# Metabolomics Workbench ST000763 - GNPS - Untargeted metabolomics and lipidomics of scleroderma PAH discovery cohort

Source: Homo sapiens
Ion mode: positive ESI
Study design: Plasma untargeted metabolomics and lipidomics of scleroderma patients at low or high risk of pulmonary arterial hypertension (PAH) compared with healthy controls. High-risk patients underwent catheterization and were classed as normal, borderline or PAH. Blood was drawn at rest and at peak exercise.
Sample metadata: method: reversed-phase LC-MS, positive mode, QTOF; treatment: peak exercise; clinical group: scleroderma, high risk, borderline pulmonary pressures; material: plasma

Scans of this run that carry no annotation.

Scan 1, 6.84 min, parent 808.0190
m/z (Th) & Height \\
184.073 & 76 \\
185.082 & 5 \\
625.516 & 20 \\
652.556 & 5 \\
749.495 & 24 \\
749.529 & 7 \\
786.598 & 100 \\
787.609 & 87 \\
788.606 & 35 \\

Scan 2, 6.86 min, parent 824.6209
m/z (Th) & Height \\
184.073 & 15 \\
764.484 & 1 \\
765.475 & 6 \\
824.610 & 100 \\

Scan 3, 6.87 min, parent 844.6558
m/z (Th) & Height \\
184.073 & 13 \\
786.598 & 100 \\

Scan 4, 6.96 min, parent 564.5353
m/z (Th) & Height \\
262.250 & 44 \\
264.267 & 25 \\
280.266 & 8 \\
305.143 & 3 \\
516.503 & 6 \\
546.528 & 100 \\
547.314 & 6 \\
564.530 & 32 \\

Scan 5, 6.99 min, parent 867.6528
m/z (Th) & Height \\
184.072 & 15 \\
627.535 & 82 \\
764.439 & 10 \\
768.555 & 100 \\
794.599 & 10 \\
807.503 & 25 \\
808.581 & 14 \\
809.585 & 19 \\
811.610 & 7 \\
867.651 & 89 \\

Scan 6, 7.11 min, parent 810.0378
m/z (Th) & Height \\
184.073 & 100 \\
185.074 & 8 \\
604.544 & 6 \\
626.523 & 20 \\
626.581 & 15 \\
750.511 & 21 \\
750.550 & 10 \\
750.578 & 14 \\
784.596 & 7 \\
807.034 & 6 \\

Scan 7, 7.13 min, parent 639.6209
m/z (Th) & Height \\
88.113 & 9 \\
252.260 & 4 \\
264.267 & 21 \\
510.183 & 4 \\
534.526 & 30 \\
540.544 & 5 \\
552.521 & 4 \\
552.535 & 16 \\
622.330 & 4 \\
639.614 & 100 \\

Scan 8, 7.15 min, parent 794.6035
m/z (Th) & Height \\
184.073 & 16 \\
653.549 & 21 \\
794.601 & 100 \\

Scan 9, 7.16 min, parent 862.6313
m/z (Th) & Height \\
184.073 & 12 \\
679.562 & 1 \\
762.603 & 12 \\
763.600 & 30 \\
802.545 & 2 \\
803.536 & 1 \\
862.622 & 100 \\

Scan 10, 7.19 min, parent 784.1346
m/z (Th) & Height \\
184.074 & 100 \\
601.520 & 11 \\
642.547 & 30 \\
724.560 & 12 \\
725.501 & 31 \\
762.597 & 55 \\
763.606 & 9 \\
781.619 & 21 \\
782.624 & 13 \\
784.128 & 8 \\

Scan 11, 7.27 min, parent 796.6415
m/z (Th) & Height \\
184.073 & 100 \\
655.565 & 71 \\

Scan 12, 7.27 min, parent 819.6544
m/z (Th) & Height \\
184.073 & 7 \\
579.531 & 100 \\
634.581 & 8 \\
720.556 & 83 \\
759.503 & 8 \\
760.530 & 4 \\
761.586 & 14 \\
761.651 & 8 \\

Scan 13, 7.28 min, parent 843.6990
m/z (Th) & Height \\
184.073 & 26 \\
785.650 & 100 \\
786.596 & 3 \\
787.602 & 28 \\

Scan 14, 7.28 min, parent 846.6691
m/z (Th) & Height \\
184.074 & 15 \\
788.615 & 100 \\

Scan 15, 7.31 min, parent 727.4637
m/z (Th) & Height \\
337.285 & 11 \\
425.316 & 100 \\

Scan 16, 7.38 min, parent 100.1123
m/z (Th) & Height \\
53.042 & 5 \\
55.058 & 100 \\
83.088 & 67 \\
100.115 & 52 \\

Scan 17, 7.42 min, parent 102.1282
m/z (Th) & Height \\
58.068 & 12 \\
60.048 & 67 \\
60.084 & 15 \\
72.084 & 3 \\
74.099 & 8 \\
102.130 & 100 \\

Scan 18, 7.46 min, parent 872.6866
m/z (Th) & Height \\
184.073 & 17 \\
814.629 & 100 \\

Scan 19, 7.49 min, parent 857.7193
m/z (Th) & Height \\
184.073 & 18 \\
758.563 & 4 \\
799.665 & 100 \\
857.711 & 19 \\

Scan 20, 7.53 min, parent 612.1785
m/z (Th) & Height \\
313.274 & 15 \\
314.277 & 16 \\
338.279 & 10 \\
339.296 & 11 \\
355.072 & 19 \\
356.064 & 13 \\
357.073 & 10 \\
576.503 & 37 \\
577.499 & 19 \\
612.178 & 100 \\

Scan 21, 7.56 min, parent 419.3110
m/z (Th) & Height \\
71.085 & 2 \\
149.024 & 6 \\
162.947 & 11 \\
222.019 & 6 \\
225.166 & 2 \\
262.247 & 6 \\
275.163 & 5 \\
336.149 & 2 \\
410.309 & 13 \\
419.311 & 100 \\

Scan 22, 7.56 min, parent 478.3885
m/z (Th) & Height \\
70.063 & 5 \\
88.077 & 44 \\
88.114 & 100 \\
391.277 & 14 \\
419.309 & 26 \\
478.386 & 57 \\

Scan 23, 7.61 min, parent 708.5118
m/z (Th) & Height \\
495.271 & 21 \\
551.306 & 7 \\
551.352 & 9 \\
607.386 & 45 \\
663.426 & 19 \\
663.454 & 74 \\
667.272 & 6 \\
708.508 & 100 \\

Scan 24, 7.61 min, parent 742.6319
m/z (Th) & Height \\
86.100 & 8 \\
100.113 & 28 \\
184.072 & 100 \\
337.265 & 19 \\
502.322 & 12 \\
601.519 & 42 \\
601.554 & 17 \\
627.524 & 17 \\
742.637 & 64 \\

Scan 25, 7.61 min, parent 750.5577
m/z (Th) & Height \\
88.078 & 1 \\
88.114 & 7 \\
184.076 & 15 \\
185.078 & 5 \\
186.079 & 1 \\
361.279 & 4 \\
607.393 & 7 \\
663.440 & 8 \\
748.183 & 3 \\
750.548 & 100 \\

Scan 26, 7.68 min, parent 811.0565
m/z (Th) & Height \\
184.073 & 25 \\
626.589 & 9 \\
626.614 & 7 \\
627.586 & 62 \\
750.568 & 3 \\
750.601 & 5 \\
751.578 & 100 \\
787.657 & 5 \\

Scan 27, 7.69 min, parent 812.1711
m/z (Th) & Height \\
184.074 & 100 \\
750.572 & 31 \\
751.578 & 28 \\
776.578 & 18 \\
777.605 & 48 \\
787.664 & 67 \\
788.677 & 70 \\
809.649 & 76 \\
810.644 & 97 \\
812.161 & 78 \\

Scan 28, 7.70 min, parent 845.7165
m/z (Th) & Height \\
184.073 & 19 \\
787.668 & 100 \\
845.717 & 21 \\

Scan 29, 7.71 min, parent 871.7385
m/z (Th) & Height \\
184.073 & 18 \\
813.683 & 100 \\
871.734 & 13 \\

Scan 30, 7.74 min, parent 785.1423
m/z (Th) & Height \\
184.073 & 100 \\
264.275 & 11 \\
604.604 & 9 \\
643.573 & 6 \\
643.598 & 6 \\
766.640 & 17 \\
782.572 & 10 \\

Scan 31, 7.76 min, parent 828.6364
m/z (Th) & Height \\
184.074 & 100 \\
185.078 & 12 \\
666.647 & 3 \\
769.501 & 4 \\
770.582 & 4 \\
785.538 & 11 \\
810.648 & 3 \\
810.686 & 4 \\

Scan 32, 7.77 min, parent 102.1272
m/z (Th) & Height \\
57.072 & 2 \\
58.068 & 14 \\
60.048 & 54 \\
60.084 & 18 \\
72.083 & 2 \\
74.099 & 9 \\
102.129 & 100 \\

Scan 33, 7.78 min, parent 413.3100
m/z (Th) & Height \\
100.112 & 25 \\
100.123 & 20 \\
118.921 & 11 \\
162.947 & 16 \\
171.008 & 15 \\
222.023 & 17 \\
264.272 & 26 \\
301.143 & 60 \\
404.313 & 37 \\
413.313 & 100 \\

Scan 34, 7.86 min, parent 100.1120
m/z (Th) & Height \\
53.042 & 4 \\
55.058 & 100 \\
83.088 & 69 \\
100.115 & 55 \\

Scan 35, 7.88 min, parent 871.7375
m/z (Th) & Height \\
184.073 & 18 \\
813.681 & 100 \\
871.732 & 15 \\

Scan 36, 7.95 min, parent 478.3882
m/z (Th) & Height \\
88.075 & 31 \\
88.113 & 100 \\
427.814 & 24 \\
478.384 & 97 \\

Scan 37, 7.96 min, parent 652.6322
m/z (Th) & Height \\
59.064 & 16 \\
337.273 & 28 \\
355.285 & 7 \\
355.321 & 26 \\
379.288 & 5 \\
553.607 & 6 \\
617.532 & 10 \\
617.555 & 27 \\
634.617 & 21 \\
652.631 & 100 \\

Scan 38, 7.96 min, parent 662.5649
m/z (Th) & Height \\
133.104 & 9 \\
289.253 & 11 \\
339.288 & 100 \\
341.305 & 59 \\
361.272 & 20 \\
363.289 & 13 \\
365.301 & 12 \\
627.539 & 75 \\
645.545 & 48 \\
662.567 & 72 \\

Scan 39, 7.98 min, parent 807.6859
m/z (Th) & Height \\
184.074 & 4 \\
387.289 & 2 \\
388.294 & 3 \\
600.605 & 1 \\
624.574 & 1 \\
624.626 & 6 \\
666.588 & 4 \\
748.505 & 1 \\
748.617 & 17 \\
807.690 & 100 \\

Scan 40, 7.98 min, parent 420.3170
m/z (Th) & Height \\
162.946 & 19 \\
185.081 & 9 \\
259.154 & 8 \\
264.266 & 5 \\
313.002 & 19 \\
325.041 & 29 \\
361.234 & 7 \\
403.234 & 5 \\
411.316 & 24 \\
420.322 & 100 \\

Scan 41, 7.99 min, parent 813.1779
m/z (Th) & Height \\
184.073 & 100 \\
640.609 & 10 \\
641.604 & 17 \\
764.585 & 46 \\
765.573 & 9 \\
765.599 & 22 \\
783.625 & 8 \\
794.669 & 12 \\
801.683 & 96 \\
802.685 & 93 \\

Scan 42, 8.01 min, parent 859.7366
m/z (Th) & Height \\
184.073 & 21 \\
801.682 & 100 \\
859.727 & 27 \\

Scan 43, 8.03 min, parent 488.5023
m/z (Th) & Height \\
89.062 & 23 \\
100.114 & 15 \\
107.072 & 54 \\
289.274 & 21 \\
359.195 & 25 \\
428.323 & 24 \\
471.316 & 17 \\
471.334 & 55 \\
471.488 & 12 \\
488.497 & 100 \\

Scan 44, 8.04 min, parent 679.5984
m/z (Th) & Height \\
59.063 & 33 \\
267.286 & 2 \\
562.589 & 2 \\
579.598 & 2 \\
580.593 & 9 \\
602.588 & 2 \\
603.590 & 2 \\
621.602 & 1 \\
677.467 & 1 \\
679.605 & 100 \\

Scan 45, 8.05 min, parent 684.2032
m/z (Th) & Height \\
147.067 & 1 \\
207.033 & 3 \\
221.086 & 4 \\
266.995 & 3 \\
281.049 & 3 \\
341.020 & 16 \\
355.068 & 8 \\
400.991 & 3 \\
429.090 & 27 \\
684.198 & 100 \\

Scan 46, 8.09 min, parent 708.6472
m/z (Th) & Height \\
88.077 & 5 \\
88.112 & 6 \\
100.113 & 20 \\
591.588 & 15 \\
593.601 & 4 \\
603.591 & 4 \\
608.598 & 4 \\
609.613 & 7 \\
663.453 & 8 \\
708.651 & 100 \\

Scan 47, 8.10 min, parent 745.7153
m/z (Th) & Height \\
262.253 & 10 \\
264.270 & 10 \\
610.590 & 10 \\
628.603 & 100 \\
646.615 & 35 \\
745.720 & 27 \\

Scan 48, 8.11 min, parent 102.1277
m/z (Th) & Height \\
58.069 & 17 \\
60.048 & 44 \\
60.084 & 18 \\
72.083 & 3 \\
74.098 & 12 \\
102.130 & 100 \\

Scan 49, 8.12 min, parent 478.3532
m/z (Th) & Height \\
88.078 & 40 \\
88.112 & 100 \\
149.024 & 4 \\
427.312 & 12 \\
427.825 & 9 \\
478.351 & 57 \\

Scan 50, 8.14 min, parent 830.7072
m/z (Th) & Height \\
184.073 & 12 \\
631.614 & 2 \\
632.627 & 5 \\
649.632 & 2 \\
650.636 & 14 \\
668.648 & 23 \\
812.685 & 19 \\
822.711 & 2 \\
823.664 & 4 \\
830.696 & 100 \\

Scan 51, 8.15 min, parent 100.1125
m/z (Th) & Height \\
53.042 & 4 \\
55.058 & 100 \\
83.088 & 74 \\
100.115 & 57 \\

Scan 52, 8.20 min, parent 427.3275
m/z (Th) & Height \\
101.119 & 3 \\
136.933 & 2 \\
162.945 & 19 \\
184.074 & 5 \\
222.021 & 2 \\
264.266 & 8 \\
295.205 & 2 \\
412.316 & 6 \\
418.322 & 31 \\
427.327 & 100 \\

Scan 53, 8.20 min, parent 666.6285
m/z (Th) & Height \\
59.062 & 12 \\
264.269 & 16 \\
282.280 & 23 \\
300.293 & 9 \\
318.289 & 8 \\
337.277 & 66 \\
369.338 & 98 \\
630.623 & 11 \\
631.561 & 100 \\
648.628 & 98 \\

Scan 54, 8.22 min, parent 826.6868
m/z (Th) & Height \\
184.073 & 27 \\
654.609 & 10 \\
778.605 & 24 \\
815.698 & 100 \\

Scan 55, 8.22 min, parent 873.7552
m/z (Th) & Height \\
184.074 & 17 \\
815.699 & 100 \\
873.749 & 16 \\

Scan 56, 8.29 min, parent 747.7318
m/z (Th) & Height \\
184.073 & 4 \\
612.609 & 4 \\
630.615 & 49 \\
642.614 & 3 \\
648.626 & 100 \\
660.625 & 3 \\
747.729 & 28 \\

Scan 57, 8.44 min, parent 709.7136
m/z (Th) & Height \\
88.113 & 23 \\
236.237 & 12 \\
250.252 & 3 \\
264.269 & 12 \\
586.588 & 9 \\
604.598 & 95 \\
610.613 & 4 \\
622.610 & 35 \\
709.708 & 100 \\

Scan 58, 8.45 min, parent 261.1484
m/z (Th) & Height \\
98.977 & 100 \\
99.979 & 11 \\
140.008 & 19 \\
141.006 & 20 \\
158.999 & 17 \\
159.040 & 23 \\
159.997 & 9 \\
160.035 & 19 \\
201.030 & 10 \\
201.062 & 17 \\

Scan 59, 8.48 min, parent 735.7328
m/z (Th) & Height \\
88.114 & 20 \\
262.251 & 9 \\
264.265 & 9 \\
600.606 & 4 \\
612.605 & 6 \\
618.614 & 27 \\
630.613 & 79 \\
636.627 & 33 \\
648.626 & 21 \\
735.729 & 100 \\

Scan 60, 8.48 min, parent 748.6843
m/z (Th) & Height \\
262.252 & 10 \\
263.256 & 6 \\
264.267 & 8 \\
265.272 & 4 \\
613.609 & 9 \\
630.615 & 18 \\
631.620 & 100 \\
648.629 & 5 \\
649.632 & 34 \\

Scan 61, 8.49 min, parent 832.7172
m/z (Th) & Height \\
184.074 & 17 \\
185.076 & 4 \\
186.077 & 3 \\
649.512 & 7 \\
649.543 & 1 \\
671.605 & 2 \\
773.507 & 5 \\
773.529 & 2 \\
789.555 & 1 \\
832.718 & 100 \\

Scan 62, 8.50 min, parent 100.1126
m/z (Th) & Height \\
53.042 & 4 \\
55.058 & 100 \\
83.088 & 67 \\
100.114 & 53 \\

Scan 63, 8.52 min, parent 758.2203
m/z (Th) & Height \\
147.065 & 2 \\
221.084 & 3 \\
281.052 & 15 \\
326.964 & 2 \\
341.017 & 8 \\
355.070 & 4 \\
415.037 & 4 \\
429.087 & 8 \\
503.106 & 12 \\
758.219 & 100 \\

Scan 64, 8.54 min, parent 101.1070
m/z (Th) & Height \\
54.046 & 5 \\
55.057 & 48 \\
56.060 & 87 \\
59.064 & 37 \\
60.050 & 5 \\
80.066 & 3 \\
83.093 & 9 \\
84.091 & 100 \\

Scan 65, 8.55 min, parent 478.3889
m/z (Th) & Height \\
88.076 & 25 \\
88.114 & 100 \\
478.385 & 88 \\

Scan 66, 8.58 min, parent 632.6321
m/z (Th) & Height \\
263.257 & 1 \\
264.270 & 2 \\
266.282 & 12 \\
268.299 & 2 \\
284.292 & 3 \\
366.378 & 2 \\
614.622 & 20 \\
615.611 & 1 \\
632.630 & 100 \\

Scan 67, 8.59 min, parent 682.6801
m/z (Th) & Height \\
59.063 & 11 \\
264.265 & 3 \\
265.270 & 3 \\
601.616 & 3 \\
606.623 & 4 \\
619.624 & 14 \\
624.619 & 3 \\
637.638 & 3 \\
665.462 & 3 \\
682.681 & 100 \\

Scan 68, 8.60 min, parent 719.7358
m/z (Th) & Height \\
88.114 & 21 \\
184.072 & 7 \\
600.605 & 12 \\
602.594 & 14 \\
614.609 & 9 \\
618.616 & 100 \\
620.630 & 29 \\
632.630 & 47 \\
659.608 & 8 \\
719.738 & 73 \\

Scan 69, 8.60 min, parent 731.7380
m/z (Th) & Height \\
184.073 & 8 \\
266.282 & 7 \\
614.621 & 18 \\
632.631 & 100 \\
646.597 & 4 \\
731.732 & 21 \\

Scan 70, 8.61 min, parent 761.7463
m/z (Th) & Height \\
184.073 & 18 \\
264.268 & 13 \\
278.284 & 6 \\
626.624 & 8 \\
644.632 & 100 \\
662.643 & 31 \\
761.745 & 26 \\

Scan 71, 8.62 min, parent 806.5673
m/z (Th) & Height \\
184.072 & 13 \\
507.391 & 1 \\
623.492 & 2 \\
707.366 & 2 \\
707.381 & 1 \\
711.348 & 1 \\
721.471 & 1 \\
743.469 & 1 \\
747.499 & 2 \\
806.564 & 100 \\

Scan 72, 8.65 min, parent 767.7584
m/z (Th) & Height \\
132.139 & 14 \\
308.296 & 6 \\
309.299 & 7 \\
361.273 & 3 \\
362.280 & 5 \\
632.628 & 4 \\
650.645 & 37 \\
668.656 & 100 \\
767.763 & 38 \\

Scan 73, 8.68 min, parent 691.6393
m/z (Th) & Height \\
184.072 & 3 \\
337.274 & 6 \\
340.288 & 3 \\
391.324 & 5 \\
393.338 & 2 \\
413.251 & 2 \\
421.303 & 7 \\
592.611 & 2 \\
656.570 & 10 \\
691.645 & 100 \\

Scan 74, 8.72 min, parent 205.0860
m/z (Th) & Height \\
63.930 & 15 \\
84.996 & 30 \\
103.007 & 27 \\
122.941 & 62 \\
127.955 & 38 \\
128.956 & 18 \\
145.050 & 15 \\
163.968 & 100 \\
170.971 & 45 \\
186.999 & 24 \\

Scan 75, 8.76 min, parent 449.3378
m/z (Th) & Height \\
59.063 & 48 \\
84.082 & 2 \\
100.115 & 2 \\
329.176 & 2 \\
350.178 & 2 \\
350.342 & 8 \\
365.182 & 2 \\
366.199 & 4 \\
407.236 & 3 \\
449.339 & 100 \\

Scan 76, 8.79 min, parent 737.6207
m/z (Th) & Height \\
88.114 & 5 \\
264.266 & 3 \\
284.295 & 3 \\
579.534 & 3 \\
620.632 & 51 \\
632.631 & 16 \\
638.642 & 100 \\
650.645 & 5 \\

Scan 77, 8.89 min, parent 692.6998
m/z (Th) & Height \\
59.063 & 11 \\
339.290 & 15 \\
393.337 & 10 \\
593.595 & 3 \\
632.643 & 7 \\
634.643 & 3 \\
657.583 & 24 \\
674.647 & 12 \\
675.577 & 5 \\
692.700 & 100 \\

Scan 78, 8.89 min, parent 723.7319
m/z (Th) & Height \\
74.098 & 11 \\
88.113 & 2 \\
264.269 & 10 \\
608.570 & 3 \\
614.635 & 5 \\
618.617 & 2 \\
632.633 & 50 \\
636.665 & 5 \\
650.641 & 19 \\
723.731 & 100 \\

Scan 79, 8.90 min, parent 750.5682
m/z (Th) & Height \\
264.269 & 8 \\
265.271 & 5 \\
615.626 & 5 \\
632.632 & 14 \\
633.635 & 56 \\
650.643 & 5 \\
651.647 & 19 \\
709.379 & 100 \\

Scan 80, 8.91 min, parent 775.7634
m/z (Th) & Height \\
184.073 & 5 \\
264.268 & 6 \\
290.282 & 7 \\
445.209 & 4 \\
640.651 & 6 \\
658.648 & 100 \\
674.635 & 6 \\
676.659 & 30 \\
715.461 & 11 \\
775.763 & 36 \\

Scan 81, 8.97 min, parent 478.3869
m/z (Th) & Height \\
88.077 & 14 \\
88.113 & 100 \\
478.390 & 75 \\

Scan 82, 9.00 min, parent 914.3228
m/z (Th) & Height \\
100.113 & 13 \\
597.509 & 6 \\
832.584 & 2 \\
852.167 & 3 \\
879.742 & 7 \\
879.776 & 4 \\
914.319 & 100 \\

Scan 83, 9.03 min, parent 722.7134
m/z (Th) & Height \\
59.063 & 10 \\
425.361 & 1 \\
605.637 & 2 \\
607.565 & 3 \\
622.648 & 2 \\
623.651 & 12 \\
635.648 & 1 \\
646.650 & 3 \\
704.689 & 1 \\
722.712 & 100 \\

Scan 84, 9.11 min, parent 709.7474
m/z (Th) & Height \\
88.113 & 45 \\
264.266 & 16 \\
339.293 & 18 \\
429.378 & 22 \\
622.651 & 100 \\
646.648 & 67 \\
664.445 & 16 \\
664.658 & 33 \\
674.621 & 42 \\
709.755 & 77 \\

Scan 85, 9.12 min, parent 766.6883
m/z (Th) & Height \\
100.112 & 14 \\
184.074 & 5 \\
581.534 & 3 \\
648.662 & 5 \\
649.666 & 21 \\
666.674 & 9 \\
667.678 & 49 \\
679.567 & 19 \\
731.578 & 3 \\
766.689 & 100 \\

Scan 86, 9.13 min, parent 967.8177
m/z (Th) & Height \\
100.112 & 1 \\
184.072 & 12 \\
685.559 & 3 \\
688.696 & 1 \\
711.582 & 1 \\
808.587 & 1 \\
850.760 & 1 \\
868.723 & 2 \\
880.718 & 9 \\
967.812 & 100 \\

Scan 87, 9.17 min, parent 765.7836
m/z (Th) & Height \\
88.114 & 4 \\
100.113 & 25 \\
580.536 & 9 \\
648.663 & 29 \\
660.663 & 12 \\
666.674 & 63 \\
680.619 & 100 \\
683.631 & 7 \\
703.604 & 18 \\
765.773 & 26 \\

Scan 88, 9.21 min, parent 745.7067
m/z (Th) & Height \\
88.077 & 30 \\
88.113 & 10 \\
745.709 & 100 \\

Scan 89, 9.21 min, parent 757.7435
m/z (Th) & Height \\
83.087 & 6 \\
100.113 & 76 \\
697.589 & 5 \\
757.741 & 100 \\

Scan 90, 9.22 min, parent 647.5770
m/z (Th) & Height \\
147.116 & 3 \\
189.163 & 2 \\
279.234 & 5 \\
359.289 & 2 \\
367.335 & 3 \\
369.352 & 18 \\
371.291 & 5 \\
439.371 & 2 \\
549.477 & 2 \\
647.575 & 100 \\

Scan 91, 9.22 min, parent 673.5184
m/z (Th) & Height \\
358.332 & 8 \\
369.351 & 5 \\
370.357 & 6 \\
574.396 & 24 \\
574.435 & 4 \\
638.617 & 100 \\
639.618 & 6 \\
640.633 & 12 \\

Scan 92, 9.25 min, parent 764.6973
m/z (Th) & Height \\
100.113 & 100 \\
343.256 & 16 \\
369.350 & 30 \\
399.322 & 12 \\
465.392 & 15 \\
467.401 & 17 \\
492.418 & 14 \\
579.535 & 73 \\
682.627 & 40 \\
702.602 & 70 \\

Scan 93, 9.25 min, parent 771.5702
m/z (Th) & Height \\
184.074 & 11 \\
352.201 & 4 \\
352.216 & 8 \\
431.277 & 14 \\
640.625 & 10 \\
706.465 & 21 \\
711.568 & 24 \\
736.497 & 2 \\
753.571 & 2 \\
771.578 & 100 \\

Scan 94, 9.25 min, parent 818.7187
m/z (Th) & Height \\
100.113 & 12 \\
184.074 & 4 \\
507.436 & 2 \\
633.586 & 3 \\
698.588 & 3 \\
756.570 & 1 \\
758.617 & 6 \\
760.557 & 1 \\
760.586 & 3 \\
818.720 & 100 \\

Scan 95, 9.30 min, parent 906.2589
m/z (Th) & Height \\
221.084 & 3 \\
281.051 & 4 \\
295.102 & 1 \\
341.019 & 5 \\
355.071 & 13 \\
415.034 & 1 \\
429.089 & 18 \\
503.108 & 2 \\
889.232 & 1 \\
906.257 & 100 \\

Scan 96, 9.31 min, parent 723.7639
m/z (Th) & Height \\
59.064 & 15 \\
88.114 & 31 \\
608.574 & 26 \\
618.653 & 18 \\
636.668 & 65 \\
663.446 & 10 \\
678.661 & 8 \\
688.632 & 38 \\
705.692 & 8 \\
723.764 & 100 \\

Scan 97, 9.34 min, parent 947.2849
m/z (Th) & Height \\
59.064 & 7 \\
100.114 & 1 \\
184.067 & 1 \\
947.286 & 100 \\

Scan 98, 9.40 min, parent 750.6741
m/z (Th) & Height \\
88.078 & 13 \\
88.114 & 100 \\
453.396 & 19 \\
479.410 & 19 \\
493.427 & 25 \\
535.476 & 22 \\
549.491 & 54 \\
563.500 & 17 \\
651.681 & 53 \\
715.602 & 22 \\

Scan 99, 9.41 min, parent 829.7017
m/z (Th) & Height \\
59.063 & 5 \\
184.072 & 7 \\
574.461 & 1 \\
680.630 & 2 \\
742.581 & 4 \\
744.625 & 1 \\
770.472 & 2 \\
770.499 & 1 \\
793.635 & 1 \\
829.700 & 100 \\

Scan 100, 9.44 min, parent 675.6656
m/z (Th) & Height \\
360.353 & 13 \\
640.628 & 100 \\
675.667 & 12 \\
